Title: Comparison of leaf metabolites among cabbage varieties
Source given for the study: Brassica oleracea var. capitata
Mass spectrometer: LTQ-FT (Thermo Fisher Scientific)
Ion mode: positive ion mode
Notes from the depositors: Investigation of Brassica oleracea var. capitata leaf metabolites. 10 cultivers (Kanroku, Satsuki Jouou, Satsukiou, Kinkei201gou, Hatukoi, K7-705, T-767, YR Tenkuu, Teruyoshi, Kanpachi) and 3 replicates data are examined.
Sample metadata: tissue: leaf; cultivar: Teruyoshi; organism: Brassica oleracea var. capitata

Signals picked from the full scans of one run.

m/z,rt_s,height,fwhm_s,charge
198.185,1872,1.2e4,45,-
223.532,1872,1.2e4,27,-
609.235,1872,7.7e3,79,-
727.331,1872,7.4e3,40,-
812.418,1877,1.2e4,59,-
379.044,1877,8.4e3,45,-
142.097,1877,8.4e3,23,-
224.185,1879,1.5e4,35,-
376.020,1885,7.1e3,111,-
381.035,1887,3.0e4,17,-
309.997,1887,1.6e4,43,-
610.295,1887,1.5e4,31,-
324.207,1887,9.1e3,21,-
382.029,1889,2.6e4,44,-
308.000,1889,1.6e4,43,-
142.097,1889,7.8e3,32,-
811.875,1889,6.5e3,23,-
1118.645,1894,2.4e4,560,-
1104.705,1894,1.4e4,91,-
469.339,1894,1.2e4,34,-
1147.753,1894,9.5e3,21,-
726.345,1894,8.4e3,17,-
224.185,1896,1.5e4,36,-
1141.657,1896,9.7e3,30,-
540.622,1896,6.8e3,37,-
378.016,1898,5.8e3,15,-
223.532,1900,1.2e4,35,-
267.236,1900,9.5e3,21,-
1120.665,1900,6.8e3,19,-
377.047,1902,9.2e3,26,-
378.051,1902,6.4e3,17,-
381.035,1904,3.1e4,32,-
811.903,1904,1.5e4,23,-
1119.767,1904,9.2e3,15,-
551.853,1906,2.2e4,28,-
1495.764,1906,1.8e4,173,-
380.036,1911,1.4e4,30,-
223.535,1911,1.3e4,15,-
391.283,1913,6.8e3,34,-
1120.643,1913,5.7e3,13,-
235.186,1917,7.2e3,30,-
693.448,1919,9.8e3,21,-
198.185,1921,1.0e4,55,-
1123.718,1924,1.0e4,97,-
609.234,1924,8.8e3,53,-
1102.623,1928,1.4e4,93,-
1104.704,1928,1.0e4,13,-
236.176,1928,4.9e3,21,-
309.997,1930,1.5e4,64,-
540.938,1930,1.3e4,28,-
843.455,1932,1.1e4,26,-
1126.687,1932,1.0e4,28,-
1102.736,1932,7.9e3,19,-
1119.766,1932,6.2e3,21,-
224.185,1934,1.7e4,45,-
249.206,1934,1.5e4,11,-
612.288,1934,8.7e3,34,-
1141.655,1936,9.2e3,19,-
540.604,1938,1.4e4,22,-
199.029,1938,7.2e3,19,-
540.955,1938,5.7e3,26,-
142.097,1941,8.2e3,32,-
381.035,1945,3.3e4,26,-
1495.777,1945,1.5e4,60,-
267.236,1945,9.1e3,28,-
470.356,1947,3.7e4,173,-
308.000,1947,1.6e4,34,-
726.345,1947,1.2e4,26,-
540.928,1947,9.8e3,66,-
811.878,1949,8.5e3,32,-
223.528,1951,1.2e4,8,-
727.330,1951,7.8e3,19,-
381.027,1951,6.7e3,60,-
382.029,1953,2.3e4,47,-
469.361,1958,7.1e3,13,-
470.346,1958,4.3e3,24,-
493.117,1960,1.7e4,15,-
611.261,1960,6.4e3,45,-
382.029,1962,1.7e4,9,-
142.097,1966,9.7e3,21,-
324.207,1966,8.0e3,13,-
308.000,1968,1.3e4,21,-
1141.656,1968,1.2e4,17,-
1102.621,1968,1.1e4,134,-
249.206,1970,1.6e4,32,-
811.878,1970,1.1e4,28,-
381.035,1973,3.2e4,34,-
541.281,1973,2.7e4,32,-
380.022,1973,2.4e4,940,-
1104.704,1973,1.2e4,24,-
579.270,1973,7.6e3,30,-
608.267,1975,1.3e4,28,-
610.273,1977,2.0e4,58,-
610.211,1977,1.7e4,77,-
693.448,1977,1.4e4,45,-
223.532,1977,1.0e4,15,-
198.185,1977,8.7e3,86,-
224.185,1979,1.4e4,17,-
1102.738,1979,8.2e3,41,-
382.029,1981,2.2e4,17,-
495.113,1981,2.0e4,68,-
1119.649,1981,1.9e4,150,-
1119.768,1981,6.2e3,17,-
380.037,1988,1.7e4,23,-
1118.794,1988,6.0e3,30,-
1123.752,1988,5.6e3,30,-
315.093,1990,1.5e4,64,-
726.389,1990,6.9e3,28,-
376.020,1990,6.4e3,54,-
308.000,1992,1.9e4,26,-
469.347,1992,1.2e4,60,-
728.365,1992,9.1e3,26,-
540.939,1992,7.8e3,30,-
810.842,1992,6.2e3,19,-
382.029,1994,2.1e4,13,-
249.206,1994,1.7e4,49,-
381.035,1996,3.5e4,28,-
495.114,1996,1.9e4,41,-
608.266,1996,1.3e4,11,-
309.997,1998,1.7e4,39,-
493.117,2000,1.5e4,37,-
376.052,2000,6.5e3,24,-
1104.705,2003,1.2e4,43,-
1139.570,2003,7.1e3,19,-
235.186,2003,6.4e3,34,-
470.356,2005,3.6e4,147,-
551.351,2005,3.1e4,44,-
308.000,2005,1.9e4,9,-
609.234,2005,9.6e3,60,-
727.329,2005,7.1e3,39,-
378.049,2005,5.1e3,13,-
540.604,2009,1.7e4,41,-
142.097,2009,8.0e3,43,-
608.267,2011,1.7e4,13,-
843.454,2011,1.2e4,55,-
391.284,2011,1.1e4,26,-
811.440,2011,5.8e3,17,-
726.345,2013,1.0e4,32,-
818.396,2013,7.7e3,32,-
315.093,2016,1.7e4,30,-
308.000,2016,1.5e4,11,-
345.282,2016,5.5e3,15,-
611.264,2018,6.5e3,19,-
811.902,2020,1.3e4,44,-
693.449,2022,1.7e4,34,-
223.533,2022,9.4e3,8,-
266.227,2022,8.2e3,26,-
1118.794,2022,5.9e3,8,-
378.017,2024,7.2e3,53,-
541.280,2026,2.6e4,25,-
834.406,2026,7.7e3,10,-
811.919,2030,3.6e4,106,-
382.029,2030,2.2e4,17,-
811.877,2030,8.8e3,36,-
315.092,2032,1.5e4,8,-
198.185,2034,1.0e4,31,-
143.118,2034,8.7e3,12,-
611.277,2034,6.8e3,17,-
1101.763,2034,6.4e3,18,-
381.035,2036,3.0e4,35,-
610.260,2036,2.8e4,1306,-
540.621,2036,7.1e3,12,-
726.344,2038,1.1e4,16,-
224.185,2042,1.5e4,41,-
612.289,2044,1.2e4,80,-
223.530,2044,8.5e3,26,-
376.021,2044,8.3e3,49,-
540.604,2047,1.2e4,12,-
728.366,2047,1.2e4,30,-
235.164,2047,5.3e3,14,-
1132.737,2049,1.9e4,73,1
726.378,2049,1.2e4,22,-
541.281,2053,1.8e4,18,-
199.029,2053,5.6e3,14,-
142.097,2057,8.6e3,32,-
1119.767,2057,8.3e3,24,-
1495.768,2059,1.8e4,83,-
309.997,2059,1.6e4,57,-
1101.763,2059,8.2e3,47,-
811.440,2061,8.3e3,73,-
1123.751,2061,6.2e3,10,-
308.000,2063,2.0e4,49,-
381.035,2065,3.3e4,14,-
540.938,2065,8.0e3,22,-
382.029,2067,2.4e4,36,-
380.037,2067,1.6e4,12,-
377.046,2067,1.0e4,34,-
223.537,2069,9.5e3,24,-
249.206,2071,1.4e4,14,-
610.296,2073,1.7e4,18,-
612.208,2073,1.6e4,26,-
224.185,2073,1.1e4,20,-
726.377,2073,9.4e3,30,-
235.185,2073,6.8e3,16,-
541.281,2075,3.4e4,51,-
308.000,2075,1.4e4,22,-
142.097,2075,9.4e3,14,-
381.035,2077,3.3e4,32,-
142.097,2085,8.9e3,32,-
1124.723,2085,8.3e3,28,-
